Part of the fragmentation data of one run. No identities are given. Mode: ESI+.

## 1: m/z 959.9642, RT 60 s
959.9639  100, 858.6306  6, 727.9481  6, 771.6711  6, 514.6935  6, 764.2092  6

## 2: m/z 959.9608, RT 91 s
959.9669  100, 742.6172  10, 189.2202  8, 746.6927  7, 854.2326  6, 870.3912  6, 694.6962  6, 855.9016  6, 868.6085  6, 863.0596  4

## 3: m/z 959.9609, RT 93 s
959.9697  100, 769.2714  10, 819.6686  10, 441.0704  9, 285.3489  9, 811.5244  8, 386.9855  8, 670.2673  5

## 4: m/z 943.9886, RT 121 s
943.9889  100, 834.6575  7, 804.7273  6, 850.5844  6, 849.7957  6, 898.2126  6, 922.0284  4

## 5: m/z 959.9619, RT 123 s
959.9595  100, 871.3641  6, 726.5864  5, 814.0746  5

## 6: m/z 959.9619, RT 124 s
959.9633  100, 919.5879  7, 851.1197  6, 688.6922  5

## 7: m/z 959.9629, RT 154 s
959.9663  100, 789.6132  6, 773.3689  5, 829.0663  5, 606.3386  5, 819.9128  5, 922.0254  5

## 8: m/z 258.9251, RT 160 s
234.9525  100, 216.9393  30, 198.9321  23, 212.9157  19, 236.9519  17, 172.9692  15, 257.2418  15, 97.9542  14, 252.9495  14, 235.9449  13, 239.9632  13, 254.9525  12, 124.9778  11, 180.9524  9

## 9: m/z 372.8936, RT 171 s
354.8885  100, 227.1737  48, 336.8698  27, 256.1703  20, 241.1326  18, 199.1821  18, 372.8896  17, 355.8810  16, 130.1105  16, 261.1458  16, 318.8642  14, 332.8789  13, 148.0633  13, 200.1908  13

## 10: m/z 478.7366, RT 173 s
478.7392  100, 466.2751  17, 102.0548  16, 252.1154  15, 213.1250  15, 129.1020  14, 217.0827  14, 254.1609  12, 370.2234  12, 410.1812  12, 434.1559  12, 223.0623  11, 428.8105  11, 415.4987  11

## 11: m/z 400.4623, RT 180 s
400.4602  100, 203.1028  97, 231.0974  73, 129.1026  50, 395.9587  45, 286.1565  43, 183.1491  41, 204.1079  41, 183.1105  31, 140.0710  31, 167.0790  27, 201.0867  26, 169.0966  26, 396.2163  24

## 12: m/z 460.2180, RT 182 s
460.2182  100, 120.0822  46, 343.2067  20, 414.2440  19, 458.2547  15, 219.1124  14, 191.1198  12, 450.7479  10, 326.1866  10, 366.0833  9, 212.1414  9, 289.0891  9, 186.1252  9, 187.1095  9

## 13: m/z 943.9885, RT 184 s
943.9927  100, 129.0961  10, 412.4920  9, 231.1065  8, 808.1446  6, 843.8357  6, 412.2133  6, 746.1482  6, 186.0942  6, 667.7782  5, 583.5796  5, 228.1382  5, 660.7001  5, 875.6899  5

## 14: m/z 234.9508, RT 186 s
234.9520  100, 216.9438  63, 198.9310  41, 191.9379  26, 200.9469  23, 185.9434  21, 182.9362  16, 173.9526  16, 164.9259  15, 201.9491  14, 132.9041  13, 196.0745  13, 225.1206  13, 140.9196  13

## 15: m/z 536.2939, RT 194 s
536.2961  100, 129.1041  26, 534.2585  22, 120.0807  18, 227.1116  17, 247.1439  17, 219.1514  16, 136.0757  16, 110.0691  13, 487.6986  13, 498.3047  13, 356.1534  13, 187.1440  12, 243.1379  12

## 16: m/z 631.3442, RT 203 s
631.3475  100, 129.1022  14, 629.3370  11, 410.1979  11, 171.1149  10, 228.1324  9, 110.0749  9, 509.2550  9, 244.1343  8, 629.0915  8, 120.0788  8, 619.8199  8, 240.1357  8, 613.3220  8

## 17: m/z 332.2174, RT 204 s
173.1290  100, 201.1244  84, 174.1340  11, 157.1132  10, 332.2140  9, 312.9393  8, 143.1122  7, 202.1291  7, 120.0825  7, 147.0581  6, 128.1092  6, 299.8983  6, 227.0823  6, 243.1158  5

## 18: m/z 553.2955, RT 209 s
468.2446  100, 553.2966  89, 337.1519  70, 143.1184  54, 465.2118  43, 171.1136  41, 468.7494  34, 493.2013  32, 110.0713  29, 129.1011  27, 199.1075  27, 346.1608  25, 227.1047  23, 120.0812  21

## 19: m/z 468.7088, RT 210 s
468.7132  100, 460.1954  61, 129.1016  38, 170.0609  35, 159.0907  31, 460.6994  26, 461.1990  25, 466.2638  21, 240.1358  18, 466.7578  18, 130.0658  17, 185.1276  16, 120.0765  16, 132.0796  14

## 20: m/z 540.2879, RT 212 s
540.2918  100, 498.4920  55, 110.0710  51, 446.8628  50, 199.1076  46, 342.1954  46, 538.2904  38, 507.5006  33, 465.2202  32, 267.1422  29, 277.1130  28, 342.6891  26, 464.8734  26, 244.0920  25

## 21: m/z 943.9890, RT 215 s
943.9852  100, 240.1426  14, 129.1023  11, 214.1190  9, 186.0843  9, 396.1854  8, 211.1444  7, 141.1060  7, 323.1415  7, 283.1155  6, 288.1265  6, 574.8496  6, 438.2425  6, 382.2423  6

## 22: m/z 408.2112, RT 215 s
243.1336  100, 215.1406  88, 166.0857  45, 295.1308  38, 244.1385  34, 120.0800  32, 408.2147  22, 277.1155  21, 231.1113  15, 359.2473  14, 216.1414  14, 232.9346  13, 102.0527  12, 225.1220  12

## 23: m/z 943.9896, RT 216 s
943.9979  100, 173.1310  15, 129.1028  13, 817.8976  11, 354.1693  11, 929.3884  10, 226.1122  10, 941.8768  10, 939.9675  9, 514.7705  9, 895.4500  9, 804.7673  9, 859.9952  9, 477.2108  8

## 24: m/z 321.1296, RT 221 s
321.1311  100, 281.8870  11, 272.8933  11, 288.8900  11, 232.9411  9, 290.9089  8, 319.1461  8, 263.8724  8, 315.7750  8, 220.0440  8, 301.8875  8, 287.0979  7, 184.0417  7, 188.0863  7

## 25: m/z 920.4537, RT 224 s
920.4554  100, 398.1642  40, 287.1443  28, 231.1695  28, 186.0872  24, 444.1992  23, 917.3955  22, 493.2261  22, 270.1044  20, 497.2275  18, 741.4252  18, 806.4001  18, 906.6733  17, 621.3133  16

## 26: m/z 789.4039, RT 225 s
789.4028  100, 398.1682  52, 213.0858  44, 628.3298  33, 231.1707  31, 287.1320  26, 270.1127  23, 399.1630  22, 173.1294  20, 201.1241  17, 511.2466  17, 629.3220  17, 380.1526  16, 787.3732  16

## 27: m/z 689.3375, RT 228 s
199.1797  100, 689.3358  64, 129.1021  54, 216.0972  28, 227.1760  27, 136.0779  26, 120.0789  24, 591.7365  22, 147.1152  20, 217.0830  19, 548.2062  17, 193.0961  17, 200.1825  17, 240.1334  17

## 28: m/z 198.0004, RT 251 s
174.9774  100, 138.9619  97, 120.9523  51, 156.9707  49, 134.9414  20, 158.9665  20, 192.9843  16, 157.9664  14, 175.9791  12, 116.9769  12, 176.9802  11, 106.9920  11, 198.0016  10, 116.9322  10

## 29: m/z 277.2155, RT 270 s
234.9523  100, 216.9420  57, 198.9294  37, 257.9696  18, 252.9632  16, 236.9516  16, 180.9469  14, 199.9360  14, 253.9640  8, 134.9421  7, 217.9409  7, 252.9257  7, 200.9281  6, 232.9391  6

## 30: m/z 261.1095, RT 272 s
261.1115  100, 244.9366  11, 234.9483  10, 194.9082  9, 154.9585  6, 198.9247  6, 235.9494  6, 182.9327  6, 226.9243  6, 212.9185  6, 236.9357  6, 216.9416  5, 242.9314  5, 258.9611  5

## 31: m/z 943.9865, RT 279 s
943.9914  100, 120.0795  23, 171.1141  13, 729.4082  11, 242.1490  10, 629.8810  9, 380.2657  9, 608.3129  8, 679.1729  8, 676.3900  8, 747.1856  8, 807.6014  7, 808.9696  7, 189.0885  7

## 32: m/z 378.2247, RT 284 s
378.2247  100, 266.8617  20, 308.9118  17, 295.1930  16, 354.8849  16, 356.8852  14, 346.8717  12, 368.8717  12, 328.8776  10, 290.8974  10, 326.9113  10, 352.9086  9, 318.8827  9, 330.3798  8

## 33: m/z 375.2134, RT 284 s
336.8797  100, 354.8853  54, 331.2179  32, 355.8643  29, 180.9442  28, 372.8938  27, 346.8625  25, 272.8901  21, 330.3976  20, 352.9237  20, 368.9041  20, 308.9083  19, 320.3731  19, 348.8873  19

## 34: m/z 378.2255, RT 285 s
378.2269  100, 308.9072  21, 354.8822  15, 290.8991  13, 359.8726  12, 327.8800  12, 272.8809  10, 331.2237  9, 318.8740  9, 346.8690  8, 320.8885  8, 270.8927  8, 356.8810  8, 344.8779  7

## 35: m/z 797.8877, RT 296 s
688.4069  100, 315.1816  63, 374.2428  56, 487.3199  55, 251.1267  52, 298.1531  48, 270.1650  42, 757.4855  41, 390.2580  36, 575.3197  35, 794.8817  34, 206.2574  34, 773.4979  32, 643.4163  31

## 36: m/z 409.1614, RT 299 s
409.1632  100, 341.2310  12, 233.9313  11, 350.8654  11, 352.8625  10, 318.8895  10, 278.8524  9, 232.9309  8, 357.8704  8, 369.8760  8, 323.2224  8, 362.8465  7, 368.8763  7, 318.8554  7

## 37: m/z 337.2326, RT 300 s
337.2354  100, 294.9177  55, 276.9077  28, 312.9287  27, 296.9196  21, 258.8973  20, 277.9136  15, 231.9299  12, 278.8990  11, 259.8979  10, 299.9019  10, 317.9287  10, 269.9321  8, 285.0568  8

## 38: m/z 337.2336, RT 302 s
294.9195  100, 337.2338  99, 276.9073  57, 258.8957  43, 312.9277  28, 295.9244  27, 296.9173  18, 259.8962  15, 317.9350  14, 272.8824  13, 277.9075  13, 313.2060  11, 235.1739  10, 333.1356  10

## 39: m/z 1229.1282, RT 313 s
308.1261  100, 309.1297  25, 943.9947  24, 326.1366  15, 964.9106  11, 310.1311  8, 1056.6273  7, 945.0197  6, 945.9986  5

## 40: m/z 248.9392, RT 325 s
169.0526  100, 236.0861  88, 135.0806  53, 227.0825  52, 178.0578  44, 245.0947  37, 160.0448  30, 98.9756  25, 110.9756  24, 107.0875  21, 161.0602  19, 155.0011  18, 191.9357  17, 128.9851  16

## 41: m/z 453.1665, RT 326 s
453.1677  100, 282.2794  17, 414.8578  8, 119.0864  6, 283.2842  5, 432.8680  4, 397.8548  4, 124.9911  4, 107.0856  3, 282.3384  3, 394.8173  3, 415.8627  3, 398.8516  3, 359.2487  3

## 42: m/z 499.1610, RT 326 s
499.1671  100, 185.0121  18, 124.9901  16, 437.1886  12, 98.9738  9, 234.0607  9, 259.0723  9, 143.0016  9, 438.2007  9, 453.1692  8, 173.9328  7, 432.8187  7, 351.3907  7, 277.0807  6

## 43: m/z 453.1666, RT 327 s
453.1672  100, 414.8559  15, 282.2833  11, 432.8598  9, 364.8669  6, 416.8685  6, 417.8354  6, 303.8571  5, 412.8488  4, 415.1733  4, 392.8168  4, 375.1838  4, 415.8503  4, 433.8683  4

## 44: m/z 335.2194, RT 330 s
335.2204  100, 294.9186  33, 276.9072  22, 258.8970  11, 312.9311  11, 295.9108  8, 277.9113  7, 259.8930  5, 313.9352  5, 314.9220  5, 286.9295  5, 317.9361  4, 290.8958  4, 260.8946  3

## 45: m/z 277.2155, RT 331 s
234.9528  100, 216.9402  67, 198.9299  45, 235.9518  25, 257.9686  22, 200.9308  20, 252.9621  15, 169.0479  15, 236.0844  13, 236.9542  11, 110.9755  10, 253.9612  9, 105.0702  9, 135.0848  9

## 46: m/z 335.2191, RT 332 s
335.2186  100, 294.9185  36, 276.9081  18, 312.9292  9, 258.9010  8, 259.9025  6, 286.9037  5, 295.9149  5, 277.9100  4, 272.8821  4, 242.9046  4, 317.9291  4, 250.9100  3, 296.9151  3

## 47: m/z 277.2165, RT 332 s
234.9515  100, 216.9407  28, 198.9298  22, 252.9630  18, 235.9544  14, 257.9670  14, 180.9458  11, 169.0527  8, 178.0653  8, 236.9466  8, 258.9603  7, 199.9357  7, 218.9455  7, 140.9831  6

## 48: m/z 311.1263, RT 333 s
311.1280  100, 142.9374  17, 290.9024  15, 269.9106  12, 286.9311  10, 276.9120  8, 160.8591  8, 292.8990  8, 243.1031  8, 179.9878  8, 279.8823  7, 230.9018  6, 258.9030  6, 268.9305  6

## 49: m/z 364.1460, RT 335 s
136.9222  100, 154.9328  74, 341.1335  42, 192.8777  38, 323.1185  27, 305.1089  22, 172.9435  20, 210.8908  19, 359.1388  19, 190.9532  18, 228.9012  12, 326.8642  11, 138.9183  10, 246.9162  10

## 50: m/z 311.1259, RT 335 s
311.1274  100, 142.9405  29, 276.9104  12, 192.8742  7, 272.8935  6, 305.1584  6, 245.1199  6, 281.8924  6, 284.9189  6, 308.9155  6, 250.9295  6, 286.9308  5, 144.9345  5, 309.1371  5

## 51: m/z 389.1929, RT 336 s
341.1296  100, 136.9226  67, 323.1215  55, 305.1111  43, 154.9323  37, 324.1267  30, 172.9451  28, 359.1445  23, 342.1340  19, 190.9549  14, 366.1783  13, 194.8740  13, 349.8815  13, 192.8827  13

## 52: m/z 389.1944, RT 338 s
136.9219  100, 341.1320  97, 154.9316  54, 323.1195  45, 305.1106  41, 172.9463  19, 364.9065  16, 324.1230  16, 190.9566  15, 342.1331  14, 359.1411  13, 308.8545  13, 192.8795  10, 344.8684  10

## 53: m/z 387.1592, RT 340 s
341.1319  100, 136.9221  93, 305.1086  76, 154.9315  56, 323.1185  45, 172.9421  29, 359.1349  27, 364.9103  26, 326.8658  16, 192.8816  15, 138.9188  15, 190.9517  14, 382.9247  12, 228.9064  12

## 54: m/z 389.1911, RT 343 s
341.1281  100, 136.9219  69, 154.9319  42, 305.1080  42, 323.1209  35, 324.1221  27, 359.1414  27, 210.8870  24, 342.1325  23, 346.8946  21, 172.9412  19, 364.9032  17, 328.8939  16, 326.8593  15

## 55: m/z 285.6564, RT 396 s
277.1550  100, 184.0740  79, 244.9348  61, 272.0422  35, 236.9771  32, 261.9225  28, 260.9114  27, 262.9482  27, 224.1053  26, 269.9162  25, 162.9468  25, 241.0047  24, 240.0351  23, 104.1053  23

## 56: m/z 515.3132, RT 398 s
459.2458  100, 104.1070  52, 313.2736  31, 146.9817  18, 460.2493  16, 105.1092  11, 468.8373  10, 314.2857  9, 472.5781  9, 476.4552  8, 445.1806  8, 478.3215  8, 420.3648  8, 424.1694  8

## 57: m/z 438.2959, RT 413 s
438.2957  100, 266.2845  31, 396.8818  24, 420.2863  21, 415.9062  18, 378.8779  16, 267.2863  15, 284.2908  15, 155.0087  14, 414.8918  13, 390.8581  11, 367.8771  11, 332.8633  10, 360.8544  10

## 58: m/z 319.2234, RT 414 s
319.2263  100, 301.2142  27, 302.2122  21, 254.8887  12, 252.9127  8, 276.9159  8, 240.8941  8, 268.0201  8, 234.8977  8, 182.1151  7, 269.9183  7, 241.9315  7, 257.8979  7, 268.8901  7

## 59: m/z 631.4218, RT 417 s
335.1900  100, 353.1979  61, 317.1762  53, 595.4099  47, 613.4164  34, 336.1867  30, 318.1831  25, 631.4258  22, 596.4064  21, 614.4161  18, 354.2037  17, 337.1878  10, 599.4184  9, 321.1798  9

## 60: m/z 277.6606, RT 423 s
234.9511  100, 216.9445  47, 198.9312  39, 257.9685  26, 236.9489  20, 152.9489  20, 184.0770  18, 269.1572  17, 136.9298  16, 252.9616  15, 217.9378  14, 235.9550  13, 198.9628  12, 199.9337  12

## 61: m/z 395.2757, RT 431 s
395.2755  100, 359.8819  12, 336.8834  10, 393.2578  9, 361.3689  9, 312.8981  8, 306.3405  8, 198.9801  8, 343.8599  8, 251.9795  7, 341.8604  7, 136.9208  7, 380.1729  7, 184.0742  7

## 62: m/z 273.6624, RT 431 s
234.9513  100, 216.9395  64, 198.9327  30, 252.9613  27, 257.9727  21, 235.9494  16, 252.1311  14, 211.9891  12, 230.9275  11, 118.9157  11, 162.9445  10, 232.9290  10, 212.9208  10, 258.9659  8

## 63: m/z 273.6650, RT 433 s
234.9521  100, 216.9410  46, 198.9304  32, 257.9683  23, 260.9101  14, 214.9144  13, 184.0784  12, 252.1337  11, 252.9654  11, 198.9643  11, 170.9297  9, 250.9389  9, 136.9278  9, 154.9403  9

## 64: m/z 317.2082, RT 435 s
317.2083  100, 258.9092  15, 290.8954  13, 212.9220  10, 232.9287  10, 180.9494  9, 314.9272  9, 229.8684  9, 159.0532  9, 213.8792  8, 125.0586  8, 301.8942  8, 198.9546  8, 240.9991  8

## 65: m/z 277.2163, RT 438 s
234.9516  100, 216.9407  37, 198.9316  33, 235.9551  18, 252.9603  16, 257.9657  10, 236.9491  9, 180.9477  8, 230.9318  7, 152.9537  7, 199.9281  7, 200.9321  6, 218.9484  5, 134.9432  5

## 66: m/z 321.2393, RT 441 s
321.2415  100, 282.9093  23, 233.9378  22, 290.9012  19, 210.9711  14, 319.2135  14, 256.9194  9, 159.0383  9, 224.9428  9, 215.8862  9, 274.8911  9, 279.9066  9, 300.8968  9, 223.8928  8

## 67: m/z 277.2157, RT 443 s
234.9514  100, 216.9408  35, 198.9319  34, 252.9637  27, 217.9398  21, 152.9490  14, 257.9677  13, 236.9508  12, 235.9464  10, 180.9410  10, 212.9176  9, 263.2267  7, 207.1124  7, 162.9397  7

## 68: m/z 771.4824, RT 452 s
771.4794  100, 184.0757  10, 341.2982  8, 550.7294  8, 730.5696  7, 601.2076  7, 723.2300  7, 531.2659  7, 719.2026  7, 750.6880  5

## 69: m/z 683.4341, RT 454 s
683.4329  100, 639.2816  22, 640.2769  16, 477.2324  15, 616.1169  9, 298.9817  9, 341.2391  9, 609.6032  9, 179.0632  8, 371.9239  8, 516.2377  8, 495.8215  8, 220.9556  7, 478.2339  7

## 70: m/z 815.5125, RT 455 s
815.5104  100, 184.0709  4, 482.2413  2, 523.9383  2, 551.3028  2, 459.2216  2, 666.6270  2, 509.8322  2, 572.2726  2, 358.1849  2, 806.5909  1, 730.1963  1, 465.2129  1

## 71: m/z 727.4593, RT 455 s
727.4592  100, 638.2061  3, 564.3081  3, 156.0857  2, 642.3624  2, 639.2939  2

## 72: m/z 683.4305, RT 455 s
683.4324  100, 639.2908  13, 413.7365  8, 640.2928  7, 655.2209  6, 317.1950  6, 391.0316  6, 221.1249  6, 657.2916  4, 298.9799  4, 230.1164  4, 598.3454  4

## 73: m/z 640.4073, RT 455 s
640.4123  100, 477.2328  27, 446.8656  19, 125.0008  16, 478.3188  15, 583.7520  15, 638.3441  15, 448.8735  12

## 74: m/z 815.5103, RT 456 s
815.5123  100, 184.0705  7, 104.1100  4, 481.2634  3, 729.3326  2, 701.9623  2, 414.2584  2, 724.9246  2, 215.0837  2, 595.3598  2, 526.3243  2, 341.2993  2, 546.3599  2, 731.6788  2

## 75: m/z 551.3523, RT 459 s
551.3573  100, 548.2922  14, 549.3072  10, 186.0872  8, 461.2719  7, 213.1113  6, 536.9974  6, 449.6567  5, 311.8790  5, 474.7815  5, 208.0266  5, 515.5021  5, 422.5167  5, 425.2107  5

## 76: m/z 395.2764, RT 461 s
395.2761  100, 377.9040  9, 336.8711  9, 342.8690  8, 275.8815  7, 353.1862  7, 96.0856  7, 241.2282  7, 265.2670  7, 125.0367  6, 271.9222  6, 335.3693  6, 353.0255  6, 350.8505  6

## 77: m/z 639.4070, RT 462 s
639.4086  100, 553.2890  4, 171.0640  1, 199.0976  1, 287.1438  1, 155.0735  1, 394.3474  1, 513.2810  1, 554.3110  1, 186.0835  1, 604.7532  1, 552.4998  1, 446.8585  1, 481.6790  1

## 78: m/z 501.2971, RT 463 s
461.2638  100, 341.3069  63, 195.0017  38, 501.3009  36, 477.2325  33, 470.7789  17, 364.9741  16, 443.2605  16, 462.2715  15, 308.9455  14, 342.3095  14, 290.9301  14, 465.5471  12, 459.2195  12

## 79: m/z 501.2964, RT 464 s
461.2650  100, 341.3064  42, 443.2510  36, 501.2964  33, 477.2299  20, 462.2699  18, 478.2357  17, 342.3205  12, 308.9376  12, 210.9703  11, 397.1638  10, 414.0566  10, 136.9269  10, 390.7987  10

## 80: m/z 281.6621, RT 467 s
269.9217  100, 184.0762  98, 112.9929  94, 154.9435  88, 240.1010  88, 210.9678  85, 203.9138  84, 192.9585  69, 221.9341  58, 136.9324  56, 189.0585  53, 248.9424  53, 139.0278  52, 272.1656  52

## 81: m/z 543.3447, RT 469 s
487.2783  100, 104.1085  61, 488.2896  23, 498.4915  18, 341.3038  18, 543.3423  17, 146.9849  13, 507.9943  10, 507.4918  9, 185.0739  9, 464.8717  8, 490.3856  8, 410.8358  8, 368.8940  8

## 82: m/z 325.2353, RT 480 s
325.2360  100, 322.7273  11, 323.2518  8, 131.0008  7, 217.1269  5, 267.1638  4, 149.0116  4, 285.1693  4, 303.1854  4, 218.1350  3, 112.0326  3, 304.1943  3, 305.1780  2, 132.0015  2

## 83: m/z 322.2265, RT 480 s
322.2267  100, 131.0009  23, 267.1640  15, 303.1861  15, 285.1744  11, 217.1260  10, 112.0270  9, 223.0492  8, 295.0625  6, 286.0685  5, 304.1945  5, 241.2741  4, 95.0831  4, 98.9704  4

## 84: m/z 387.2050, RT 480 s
387.2054  100, 303.1859  99, 285.1746  97, 267.1643  79, 341.1977  32, 304.1866  27, 359.2068  23, 268.1686  19, 321.1947  15, 346.8960  13, 305.1880  13, 287.1794  11, 286.1785  11, 341.7067  11

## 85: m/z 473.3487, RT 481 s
322.2268  100, 322.7265  40, 285.1745  19, 473.3449  18, 303.1865  14, 217.1267  13, 223.0494  12, 324.2195  10, 323.2228  10, 331.2350  9, 377.2221  8, 131.0031  8, 267.1619  7, 323.7318  7

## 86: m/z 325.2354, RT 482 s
325.2340  100, 323.2531  18, 322.7281  9, 131.0024  3, 286.1762  3, 217.1268  3, 304.1877  3, 191.1147  3, 112.9928  3, 246.9229  3, 300.9004  2, 287.1853  2, 303.1845  2, 269.1627  2

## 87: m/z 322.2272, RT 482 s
322.2267  100, 285.1727  22, 303.1833  15, 267.1633  14, 131.0044  13, 112.0266  12, 217.1274  11, 149.0099  8, 223.0488  7, 285.2363  5, 304.1851  5, 168.8841  4, 279.2337  4, 272.1970  4

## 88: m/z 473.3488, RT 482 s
322.2272  100, 322.7283  50, 323.2267  21, 359.2123  16, 303.1827  16, 131.0039  16, 267.1623  15, 339.2192  14, 285.1773  13, 331.2313  13, 283.2552  11, 112.0279  10, 473.3485  10, 321.2060  10

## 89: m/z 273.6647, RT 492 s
234.9527  100, 216.9414  41, 198.9313  38, 252.9621  20, 194.9127  16, 214.9144  16, 257.9701  13, 180.9528  13, 235.9514  12, 261.9183  12, 232.9315  10, 251.9069  10, 269.9214  10, 217.9398  10

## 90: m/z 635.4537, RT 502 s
635.4525  100, 355.2154  74, 373.2246  38, 337.2078  36, 356.2234  14, 338.2060  10, 339.2150  7, 321.2374  6, 357.2067  6, 374.2234  6, 486.8244  6, 375.2292  6, 615.1074  5, 357.2284  5

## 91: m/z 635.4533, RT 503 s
635.4597  100, 355.2154  69, 373.2305  42, 337.2082  30, 356.2198  30, 338.2133  20, 485.1650  14, 486.3422  13, 377.2238  13, 357.2285  11, 307.1798  9, 495.9677  9, 554.1036  9, 609.5645  9

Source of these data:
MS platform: maXis
Time: baseline (visit 1)
Clinical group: chronic periodontitis
Method: C18 reversed-phase UPLC, maXis Q-TOF, positive ESI
Dataset: Periodontitis
Keywords: periodontitis
